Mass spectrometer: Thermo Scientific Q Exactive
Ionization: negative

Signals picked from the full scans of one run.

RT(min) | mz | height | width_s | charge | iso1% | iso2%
3.02 | 118.041 | 1.1e5 | 7 | - | - | -
3.03 | 380.033 | 2.7e5 | 6 | 1 | 18 | 12
3.07 | 101.061 | 6.1e5 | 9 | 1 | 7 | -
3.07 | 353.013 | 1.4e5 | 7 | 1 | 18 | 39
3.09 | 134.894 | 2.8e5 | 5 | - | - | -
3.10 | 98.025 | 1.5e5 | 16 | - | - | -
3.10 | 84.020 | 9.9e4 | 6 | - | - | -
3.13 | 85.029 | 1.8e5 | 10 | - | - | -
3.13 | 137.024 | 1.7e5 | 5 | 1 | 7 | -
3.14 | 93.034 | 1.4e5 | 7 | - | - | -
3.16 | 73.029 | 1.3e6 | 13 | 1 | 4 | -
3.16 | 235.953 | 4.3e5 | 21 | - | - | -
3.18 | 95.025 | 2.5e5 | 37 | 1 | 6 | 5
3.18 | 224.165 | 1.7e5 | 9 | 1 | 12 | -
3.18 | 190.037 | 1.1e5 | 11 | - | - | -
3.20 | 154.947 | 4.6e5 | 26 | - | - | -
3.20 | 105.989 | 2.6e5 | 26 | - | - | -
3.20 | 123.902 | 2.5e5 | 11 | - | - | -
3.20 | 313.931 | 1.1e5 | 15 | - | - | -
3.21 | 172.958 | 8.7e5 | 26 | - | - | -
3.21 | 114.936 | 6.0e5 | 20 | 1 | 3 | 46
3.21 | 99.006 | 2.5e5 | 21 | - | - | -
3.21 | 166.983 | 1.3e5 | 21 | - | - | -
3.22 | 278.000 | 2.4e5 | 18 | - | - | -
3.22 | 130.087 | 2.3e5 | 29 | - | - | -
3.22 | 232.979 | 1.3e5 | 21 | - | - | -
3.22 | 125.900 | 1.2e5 | 11 | - | - | -
3.22 | 156.990 | 1.0e5 | 23 | - | - | -
3.23 | 141.017 | 1.6e6 | 19 | 1 | 4 | 1
3.23 | 181.009 | 1.1e5 | 15 | - | - | -
3.25 | 75.008 | 3.7e5 | 35 | - | - | -
3.29 | 85.999 | 2.0e6 | 21 | - | - | -
3.32 | 196.994 | 3.9e5 | 27 | - | - | -
3.41 | 108.996 | 3.6e5 | 30 | - | - | -
3.54 | 219.175 | 1.4e5 | 68 | - | - | -
3.74 | 135.045 | 1.4e5 | 25 | - | - | -
3.84 | 135.045 | 1.3e5 | 4 | - | - | -
3.99 | 96.960 | 1.0e5 | 6 | - | - | -
4.07 | 146.966 | 5.6e5 | 50 | - | - | -
4.07 | 95.980 | 3.1e5 | 17 | - | - | -
4.07 | 96.977 | 1.9e5 | 18 | - | - | -
4.07 | 120.016 | 1.4e5 | 17 | 1 | 13 | -
4.07 | 232.979 | 1.1e5 | 17 | - | - | -
4.10 | 94.980 | 5.8e6 | 26 | - | - | -
4.10 | 119.017 | 2.8e6 | 22 | 1 | 5 | 4
4.10 | 172.958 | 7.8e5 | 17 | - | - | -
4.10 | 76.970 | 7.5e5 | 22 | - | - | -
4.10 | 154.947 | 3.7e5 | 21 | - | - | -
4.10 | 196.994 | 3.4e5 | 18 | - | - | -
4.12 | 165.040 | 3.3e5 | 20 | 1 | 4 | 10
4.12 | 223.028 | 2.2e5 | 24 | - | - | -
4.12 | 313.078 | 1.5e5 | 20 | - | - | -
4.15 | 239.059 | 3.5e5 | 20 | 1 | 7 | 10
4.17 | 155.001 | 2.7e6 | 18 | 1 | 3 | 4
4.19 | 196.025 | 1.9e5 | 23 | 1 | 10 | -
4.19 | 156.001 | 1.5e5 | 17 | - | - | -
4.19 | 94.951 | 1.0e5 | 13 | - | - | -
4.22 | 115.040 | 3.0e5 | 22 | - | - | -
4.22 | 119.976 | 1.2e5 | 36 | - | - | -
4.24 | 132.045 | 2.4e5 | 49 | - | - | -
4.27 | 352.213 | 1.4e5 | 22 | - | - | -
4.27 | 491.358 | 1.4e5 | 9 | - | - | -
4.27 | 331.267 | 1.2e5 | 16 | - | - | -
4.27 | 403.306 | 1.1e5 | 9 | - | - | -
4.29 | 89.024 | 8.0e5 | 23 | - | - | -
4.29 | 309.170 | 5.8e5 | 8 | 1 | 16 | 9
4.29 | 463.327 | 5.7e5 | 7 | 1 | 23 | -
4.29 | 80.917 | 4.8e5 | 23 | - | - | -
4.29 | 283.418 | 4.8e5 | 8 | - | - | -
4.29 | 391.288 | 4.1e5 | 11 | 1 | 18 | -
4.29 | 129.055 | 3.6e5 | 23 | - | - | -
4.29 | 112.999 | 3.5e5 | 14 | - | - | -
4.29 | 166.014 | 2.3e5 | 25 | - | - | -
4.29 | 301.217 | 2.1e5 | 8 | - | - | -
4.29 | 145.040 | 1.6e5 | 13 | - | - | -
4.29 | 112.015 | 1.3e5 | 23 | - | - | -
4.29 | 180.030 | 1.1e5 | 19 | - | - | -
4.29 | 137.010 | 1.0e5 | 183 | - | - | -
4.31 | 293.175 | 5.2e7 | 7 | 1 | 18 | 1
4.31 | 281.248 | 5.7e6 | 7 | 1 | 17 | -
4.31 | 236.105 | 4.0e6 | 7 | 1 | 12 | -
4.31 | 447.134 | 2.9e6 | 7 | 1 | 18 | -
4.31 | 379.252 | 2.7e6 | 7 | 1 | 15 | -
4.31 | 356.171 | 2.4e6 | 6 | 1 | 16 | -
4.31 | 221.154 | 2.2e6 | 7 | 1 | 17 | -
4.31 | 311.295 | 1.6e6 | 7 | 1 | 20 | -
4.31 | 567.535 | 1.3e6 | 4 | - | - | -
4.31 | 587.358 | 1.1e6 | 6 | 1 | 39 | -
4.31 | 299.201 | 1.0e6 | 7 | 1 | 22 | -
4.31 | 83.025 | 1.0e6 | 22 | - | - | -
4.31 | 220.147 | 7.6e5 | 7 | 1 | 15 | -
4.31 | 186.103 | 7.4e5 | 225 | 1 | 14 | -
4.31 | 378.192 | 7.0e5 | 6 | - | - | -
4.31 | 135.971 | 6.8e5 | 130 | - | - | -
4.31 | 135.945 | 5.0e5 | 20 | - | - | -
4.31 | 78.919 | 4.5e5 | 20 | - | - | -
4.31 | 167.019 | 3.8e5 | 6 | - | - | -
4.31 | 389.163 | 3.7e5 | 6 | - | - | -
4.31 | 136.026 | 3.2e5 | 10 | - | - | -
4.31 | 118.030 | 3.2e5 | 194 | 1 | 9 | -
